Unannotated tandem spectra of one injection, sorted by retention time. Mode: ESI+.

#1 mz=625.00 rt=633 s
133.087   36
385.293   134
429.319   999
429.528   37
430.322   229
431.325   30
473.345   206
474.348   51
517.371   33
531.257   499
532.261   110
533.258   39
547.232   96

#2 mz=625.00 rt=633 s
133.087   38
385.292   67
429.318   999
429.528   37
430.322   223
431.325   32
473.344   374
474.348   91
517.371   72
531.257   484
532.260   110
533.258   40
547.231   92

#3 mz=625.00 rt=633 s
89.060   32
133.087   51
385.291   40
429.318   999
429.528   35
430.322   222
431.324   32
443.334   36
473.345   638
474.348   153
487.360   32
517.371   165
518.374   42
531.257   528
532.260   114
533.258   37
547.231   99
561.396   44

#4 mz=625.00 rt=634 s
89.060   46
133.087   70
399.308   40
429.319   923
430.322   207
443.334   48
473.345   999
474.349   247
475.349   41
487.360   41
517.371   395
518.374   107
531.257   581
532.261   127
533.259   45
547.231   109
561.397   116
605.422   43

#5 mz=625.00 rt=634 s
89.060   51
133.087   84
399.308   44
429.319   575
430.322   125
443.334   53
473.345   999
474.348   246
487.360   43
517.371   614
518.374   157
531.257   477
532.261   104
533.345   47
547.231   94
561.397   242
562.400   75
605.423   93

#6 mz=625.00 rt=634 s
89.060   72
133.086   120
429.318   408
430.322   87
443.334   68
473.345   999
474.348   238
487.360   55
517.371   937
518.375   252
531.257   422
532.261   87
533.345   71
547.232   83
561.397   496
562.400   148
605.423   219
606.425   64

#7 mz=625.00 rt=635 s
89.060   81
133.086   137
177.112   61
429.319   242
443.334   66
473.345   665
474.348   154
487.361   56
517.371   999
518.375   263
531.258   297
532.261   61
533.345   67
561.397   714
562.400   196
577.370   62
605.424   393
606.427   118

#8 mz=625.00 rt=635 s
89.060   102
133.086   179
177.112   85
429.319   178
443.334   78
473.345   422
474.348   102
487.361   67
517.371   997
518.374   260
531.258   230
533.345   78
561.397   999
562.400   288
577.372   92
605.423   661
606.426   205
621.398   78

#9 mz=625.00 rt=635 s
89.060   110
133.086   189
177.112   96
429.319   115
443.334   80
473.345   214
487.360   68
517.371   713
518.375   185
531.258   149
533.346   66
561.397   999
562.400   278
577.371   97
578.367   71
605.424   853
606.427   259
621.399   102

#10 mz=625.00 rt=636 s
89.060   128
133.086   241
177.112   119
429.318   97
443.333   93
473.344   128
487.360   85
517.371   480
518.374   121
531.258   112
561.397   936
562.400   272
577.370   90
578.365   88
605.423   999
606.427   324
621.398   121
622.393   87

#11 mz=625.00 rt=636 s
89.060   143
133.086   277
177.112   135
443.334   108
487.360   95
490.311   90
512.322   92
517.371   282
534.337   96
556.350   90
561.398   710
562.400   208
577.372   87
578.364   102
605.424   999
606.426   304
621.398   136
622.394   96

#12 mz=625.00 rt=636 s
89.060   201
133.087   342
177.112   181
443.333   168
455.335   135
468.299   145
487.360   150
490.312   144
512.324   155
517.371   195
534.337   152
556.352   140
561.397   586
562.399   171
578.364   147
605.424   999
606.428   323
621.399   167

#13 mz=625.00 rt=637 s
89.060   259
133.086   517
177.113   267
201.047   221
279.094   214
443.334   293
468.298   227
487.361   280
490.311   235
512.324   220
531.386   223
534.339   261
561.397   493
575.284   225
578.365   230
605.424   999
606.427   295
621.399   242

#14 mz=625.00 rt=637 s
89.060   443
133.087   772
177.112   423
201.047   460
279.095   458
311.294   601
441.282   410
443.333   575
466.221   432
487.361   590
490.312   420
512.325   409
531.386   469
561.396   428
575.285   710
575.413   437
605.423   999
621.400   477

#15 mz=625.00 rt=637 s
133.087   501
201.047   460
279.094   440
311.295   978
399.308   316
441.283   502
443.334   481
466.221   575
473.345   376
487.361   479
531.386   431
532.328   370
533.341   343
575.284   999
575.411   378
605.423   370
619.439   378
621.399   409

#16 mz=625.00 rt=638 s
133.087   283
201.047   300
279.094   263
311.295   864
404.247   249
441.283   358
443.334   312
466.221   486
473.344   327
487.360   343
531.386   301
532.328   317
533.342   258
575.283   999
575.411   263
576.287   237
577.373   236
621.399   307

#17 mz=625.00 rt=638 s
201.047   238
279.094   240
311.294   653
404.247   212
441.281   228
443.333   191
466.221   463
473.345   323
487.360   240
531.387   197
532.328   250
533.341   199
575.284   999
575.411   174
576.286   223
577.373   187
599.386   188
621.400   233

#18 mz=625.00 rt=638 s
201.046   189
279.094   173
311.294   356
404.246   212
441.283   138
443.335   134
466.221   397
473.345   344
487.360   157
531.386   150
532.326   142
533.342   144
575.283   999
575.409   138
576.287   243
577.372   159
599.386   155
621.399   182

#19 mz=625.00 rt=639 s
133.089   94
201.046   106
279.093   104
311.295   163
404.247   168
466.221   313
473.345   325
507.272   114
531.386   89
533.344   105
555.360   93
575.284   999
575.410   93
576.287   253
577.373   106
591.258   122
599.386   110
621.402   141

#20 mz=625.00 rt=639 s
201.047   87
279.094   82
293.174   66
404.246   136
466.221   268
473.344   377
474.348   82
507.272   125
533.345   76
555.359   69
575.283   999
575.409   74
576.287   253
577.285   80
577.372   83
591.257   125
599.387   86
621.400   105

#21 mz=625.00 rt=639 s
201.047   63
279.094   70
293.175   56
404.246   108
466.221   207
473.345   380
474.348   86
507.272   98
533.345   55
555.360   56
575.283   999
575.409   51
576.287   254
577.285   87
577.372   63
591.258   135
599.386   59
621.401   82

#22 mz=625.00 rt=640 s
201.047   47
279.094   53
322.273   40
404.247   88
466.221   172
473.344   358
474.348   87
507.274   66
511.334   38
533.348   46
555.359   44
575.284   999
576.287   253
577.286   93
577.373   53
591.258   128
599.387   52
621.399   65

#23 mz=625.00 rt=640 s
201.047   47
279.094   47
355.282   36
404.246   72
466.221   140
473.345   350
474.349   83
489.320   38
507.275   39
533.348   39
555.361   44
575.284   999
576.287   247
577.285   93
577.372   44
591.258   131
599.386   38
621.399   54

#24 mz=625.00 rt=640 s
201.047   45
279.094   49
355.282   41
404.247   56
413.288   38
466.221   117
473.345   342
474.348   77
489.320   40
533.347   36
555.360   36
575.283   999
576.287   254
577.286   93
577.372   46
591.258   130
599.386   38
621.400   48

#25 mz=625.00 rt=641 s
201.047   39
279.094   41
355.282   49
404.246   48
413.288   46
441.265   34
466.220   97
473.344   318
474.348   81
489.320   37
533.346   36
555.358   35
575.283   999
576.286   252
577.284   89
577.370   36
591.256   129
621.399   43

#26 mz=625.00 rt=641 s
201.046   35
279.094   38
355.281   53
404.246   41
413.287   43
441.265   44
466.221   79
473.344   316
474.348   74
489.319   39
533.346   32
555.359   35
575.283   999
576.286   253
577.284   91
577.370   34
591.257   134
621.400   45

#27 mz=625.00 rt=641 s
201.047   35
279.094   36
355.282   55
413.288   41
441.265   43
466.222   60
467.307   34
473.345   301
474.348   72
489.320   41
511.335   33
533.348   31
575.284   999
576.287   254
577.285   93
577.372   32
591.258   127
621.401   40

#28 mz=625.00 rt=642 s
201.046   33
279.094   34
355.282   58
413.288   38
441.265   32
466.221   44
467.306   38
473.344   300
474.347   71
489.320   43
575.284   999
575.526   31
576.287   249
577.285   94
591.257   127
621.401   39

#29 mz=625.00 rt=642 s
201.047   38
279.094   38
355.282   57
466.221   31
467.305   45
473.344   298
474.348   72
489.320   44
575.284   999
575.526   31
576.287   255
577.285   93
591.258   132
621.401   41

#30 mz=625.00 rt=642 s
201.048   37
279.094   38
355.283   52
399.309   33
467.306   50
473.345   287
474.349   71
489.319   46
575.284   999
575.526   32
576.287   250
577.286   92
581.333   31
591.258   131
592.262   30
621.402   35

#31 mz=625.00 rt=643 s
201.047   41
279.095   34
355.283   55
399.309   44
467.308   64
473.345   286
474.349   69
489.320   50
575.284   999
575.526   31
576.287   247
577.286   90
581.331   34
591.258   130
592.261   30
621.403   39

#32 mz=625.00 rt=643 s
201.047   40
279.094   37
355.282   57
399.308   51
413.288   32
457.314   33
466.441   41
467.307   71
467.811   35
473.345   287
474.348   67
489.320   52
575.284   999
576.287   245
577.286   91
581.331   32
591.258   132
621.402   39

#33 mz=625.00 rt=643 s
201.048   45
279.094   48
355.282   63
399.308   58
413.288   36
443.334   35
466.441   46
467.307   95
467.810   46
473.345   286
474.348   70
489.321   62
562.368   37
575.284   999
576.287   249
577.285   88
591.258   130
621.403   48

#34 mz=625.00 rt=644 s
201.047   60
279.094   49
355.282   68
385.180   45
399.308   75
443.335   44
466.441   43
467.308   131
467.810   57
473.345   274
474.348   63
489.319   73
575.283   999
576.287   254
577.285   85
591.257   128
619.310   56
621.402   51

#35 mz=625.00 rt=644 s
201.047   63
279.093   65
355.281   70
374.302   61
385.179   59
399.307   83
413.287   58
443.333   66
467.307   169
467.810   77
473.344   265
489.319   90
575.283   999
576.286   246
577.284   88
591.257   131
619.310   98
621.402   63

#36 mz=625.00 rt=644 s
201.047   80
279.094   81
355.283   84
374.303   133
385.179   86
399.308   105
413.288   76
443.334   87
467.307   248
467.810   122
473.345   268
489.320   132
575.284   999
576.287   250
577.285   88
591.258   138
619.311   174
621.404   82

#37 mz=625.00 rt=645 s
201.046   115
279.094   111
355.282   88
374.303   238
385.178   125
399.307   130
413.288   105
443.334   127
467.308   379
467.809   179
473.344   262
489.320   169
575.284   999
576.286   231
577.285   85
591.258   130
619.310   302
621.404   120

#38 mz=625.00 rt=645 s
201.047   154
279.094   150
374.303   396
385.179   219
399.308   184
413.287   134
443.335   182
467.308   626
467.811   281
473.344   276
487.361   136
489.320   224
575.284   999
576.287   239
591.258   127
619.310   606
620.314   148
621.405   157

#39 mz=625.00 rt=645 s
98.962   249
201.047   199
279.095   256
374.304   568
385.180   331
399.310   214
443.335   209
466.442   166
467.308   907
467.811   462
473.344   250
489.322   287
562.367   160
575.285   786
576.289   186
619.312   999
620.316   240
621.407   199

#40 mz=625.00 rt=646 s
201.047   148
279.094   140
374.303   350
385.179   292
399.308   133
443.334   143
457.314   123
466.440   141
467.308   632
467.809   290
473.343   155
487.360   121
489.320   160
517.370   165
575.283   411
619.310   999
620.314   273
621.404   128

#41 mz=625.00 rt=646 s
201.046   92
279.094   90
374.303   231
385.178   272
399.308   84
443.334   100
457.314   92
466.441   104
467.308   467
467.810   218
473.339   90
489.320   90
517.370   153
575.283   181
619.310   999
620.313   269
621.311   91
621.405   89

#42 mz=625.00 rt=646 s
201.047   73
279.093   67
308.144   89
374.303   140
385.179   243
429.263   62
443.334   69
457.315   79
466.441   55
467.308   344
467.810   177
473.337   68
487.361   55
517.370   167
575.284   92
619.310   999
620.314   272
621.312   102

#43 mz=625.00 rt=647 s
201.047   56
279.094   54
308.144   95
374.303   77
385.179   225
386.181   44
429.262   84
443.334   46
457.314   51
467.308   248
467.810   122
473.333   51
517.371   181
518.375   45
619.310   999
620.314   277
621.312   94
621.407   45

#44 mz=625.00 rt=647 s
201.047   46
279.094   40
308.144   80
374.303   36
385.178   195
386.182   36
429.261   89
438.161   36
443.335   34
467.308   198
467.810   92
473.329   45
517.371   193
518.374   51
619.310   999
620.313   269
621.311   99
621.408   34

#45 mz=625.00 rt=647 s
201.047   37
279.094   34
308.144   62
379.163   32
385.179   189
386.182   36
429.262   92
438.161   34
467.308   171
467.811   83
473.329   40
517.371   225
518.375   60
619.310   999
619.561   34
620.314   281
621.311   99

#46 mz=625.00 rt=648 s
201.047   31
308.145   38
379.161   32
385.179   184
386.182   37
429.262   74
438.161   33
467.308   145
467.811   73
517.371   241
518.375   64
619.310   999
619.561   35
620.314   271
621.312   102

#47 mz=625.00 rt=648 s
379.161   33
385.178   183
386.182   36
429.262   56
438.161   33
467.307   135
467.810   62
517.371   263
518.375   68
619.310   999
619.561   35
620.313   281
621.312   102

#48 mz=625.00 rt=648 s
256.264   81
279.094   30
353.173   44
379.161   31
385.178   192
386.182   40
429.261   32
438.161   37
467.308   134
467.810   63
517.371   284
518.374   70
619.310   999
619.561   34
620.314   277
621.312   102

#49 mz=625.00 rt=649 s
256.264   186
257.266   31
271.095   35
279.094   30
353.173   85
368.425   109
379.162   32
385.178   205
386.182   40
438.161   39
467.307   131
467.809   61
517.371   289
518.374   77
619.309   999
619.561   35
620.313   268
621.311   102

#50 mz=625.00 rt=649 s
189.016   44
256.264   339
257.267   61
271.094   55
353.173   137
368.425   687
369.429   180
379.162   36
385.179   216
386.181   42
438.162   38
467.308   126
467.810   60
517.371   290
518.374   76
619.310   999
620.314   273
621.311   100

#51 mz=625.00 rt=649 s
189.016   64
256.264   508
257.267   91
271.094   78
353.173   187
368.425   925
369.428   216
385.178   227
386.182   45
438.161   41
467.308   131
467.811   59
517.371   296
518.375   76
524.482   43
619.310   999
620.313   270
621.311   101

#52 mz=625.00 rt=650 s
256.264   218
257.267   40
353.173   73
368.425   999
369.429   246
385.178   86
467.308   44
517.371   101
619.309   342
620.313   90
621.311   35

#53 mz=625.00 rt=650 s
256.264   108
353.173   35
368.425   999
369.428   229
385.178   45
517.371   49
619.309   163
620.313   44

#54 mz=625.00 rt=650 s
256.264   61
368.425   999
369.428   253
385.178   33
517.370   30
619.309   111
620.314   30

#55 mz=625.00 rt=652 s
355.282   64
368.425   999
369.429   272
385.178   113
399.308   37
467.307   50
619.310   105

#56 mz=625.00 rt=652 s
355.282   77
368.425   999
369.429   261
385.178   140
399.308   74
467.307   62
561.396   38
619.310   89

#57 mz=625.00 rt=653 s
201.047   37
279.094   39
355.282   86
368.425   999
369.429   258
385.178   178
386.182   34
399.308   133
443.334   50
467.308   68
467.811   33
561.396   59
619.311   71
619.438   31

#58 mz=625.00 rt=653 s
201.047   49
279.094   46
355.283   96
368.426   999
369.429   263
379.163   37
385.179   217
386.182   42
399.309   213
400.312   45
443.334   108
457.315   33
467.308   78
467.810   38
480.457   42
561.397   93
619.311   61
619.438   37

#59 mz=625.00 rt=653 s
200.201   84
201.046   48
279.094   54
355.282   103
368.425   999
369.429   254
379.163   45
385.178   269
386.182   51
399.309   300
400.312   66
443.334   205
444.337   49
467.308   83
480.457   52
487.361   56
561.396   124
619.310   50

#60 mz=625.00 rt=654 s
200.201   157
201.047   68
279.094   58
282.279   67
355.282   121
368.425   999
369.429   260
385.178   305
386.182   60
399.308   361
400.311   76
443.334   348
444.338   81
467.308   87
487.360   113
561.397   180
562.396   53
619.439   60

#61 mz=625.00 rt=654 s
200.201   228
201.047   78
279.094   83
282.280   93
355.282   153
368.425   999
369.429   265
385.178   370
386.182   69
399.308   399
400.312   82
443.335   507
444.338   123
467.308   95
487.361   211
531.387   79
561.397   248
619.439   81

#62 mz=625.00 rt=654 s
200.202   266
201.047   93
279.094   94
282.280   121
355.283   184
368.426   999
369.429   268
385.179   433
399.309   429
443.335   698
444.339   163
467.309   101
487.360   337
531.387   163
561.397   318
562.394   119
575.412   97
619.439   122

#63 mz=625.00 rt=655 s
133.087   118
200.201   231
201.047   105
355.282   203
368.425   999
369.428   259
385.178   479
399.307   444
443.334   796
444.338   185
467.306   106
487.360   499
488.363   127
531.386   273
561.396   399
562.391   150
575.411   169
619.439   180

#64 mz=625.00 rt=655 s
133.086   158
200.202   157
201.047   114
279.094   122
355.283   253
368.426   999
369.429   262
385.179   573
399.309   504
443.335   886
444.339   207
487.361   642
488.364   162
531.387   395
561.398   507
562.399   142
575.413   274
619.438   224

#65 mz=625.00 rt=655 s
133.087   188
201.047   145
279.094   148
355.282   253
368.425   999
369.429   244
385.178   631
399.308   579
443.334   906
444.338   208
480.457   136
487.360   761
488.364   173
531.386   505
561.397   595
562.396   199
575.412   359
619.438   300

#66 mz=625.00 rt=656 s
133.087   224
279.094   162
355.282   266
368.425   965
369.429   246
385.179   710
399.308   761
443.335   999
444.338   236
480.457   180
487.361   823
488.364   214
531.387   609
532.391   172
561.397   719
562.396   248
575.413   456
619.439   345

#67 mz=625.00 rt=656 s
133.087   205
279.094   165
355.282   242
368.425   874
369.429   214
385.178   703
399.308   798
400.312   168
443.334   999
444.338   239
485.112   319
487.360   777
488.363   182
531.386   578
561.397   731
562.394   276
575.413   428
619.439   350

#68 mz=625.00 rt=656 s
133.087   176
355.282   200
368.425   700
369.429   177
385.179   633
399.308   775
400.312   161
443.334   999
444.338   237
485.113   498
486.114   200
487.360   677
488.365   162
531.387   489
561.397   672
562.396   227
575.412   360
619.439   300

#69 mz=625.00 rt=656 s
133.086   155
355.282   189
368.425   569
385.178   554
399.308   713
400.311   153
443.334   999
444.338   233
485.112   646
486.114   263
487.111   186
487.360   630
488.364   163
531.386   416
561.397   631
562.398   192
575.412   293
619.438   229

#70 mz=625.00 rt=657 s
133.087   146
355.282   180
368.425   476
385.179   504
399.309   670
400.313   139
443.334   999
444.338   227
485.113   770
486.114   317
487.112   215
487.360   633
488.364   159
531.386   361
561.398   561
562.396   187
575.412   252
619.438   191

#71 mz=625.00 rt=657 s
133.086   149
341.019   139
355.283   229
368.426   422
385.179   478
399.309   637
443.335   999
444.338   223
485.113   818
486.114   339
487.111   232
487.361   650
488.364   160
531.387   372
561.397   558
562.395   177
575.413   252
619.439   197

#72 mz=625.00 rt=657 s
133.086   159
341.018   143
355.282   253
368.425   397
385.178   503
399.308   582
443.334   999
444.337   235
485.112   864
486.113   352
487.111   234
487.360   700
488.363   177
531.386   413
561.397   536
562.395   191
575.412   302
619.437   230

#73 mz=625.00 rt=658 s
133.087   169
341.018   138
355.282   248
368.425   371
385.179   526
399.308   518
443.334   999
444.338   226
485.113   840
486.114   336
487.111   217
487.360   708
488.364   173
531.386   452
561.397   511
562.394   178
575.413   316
619.438   244

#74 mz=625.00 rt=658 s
133.086   178
355.282   237
368.425   421
383.184   173
385.178   583
399.308   498
443.334   999
444.337   230
485.112   765
486.113   302
487.110   202
487.360   756
488.364   195
531.386   509
561.397   537
562.389   218
575.412   381
619.438   279

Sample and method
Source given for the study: cover crops
Setting: hydroponic
Method: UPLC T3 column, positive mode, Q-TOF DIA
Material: root exudate
Study: CoverCrop RootExudates LCMS/MS DIA
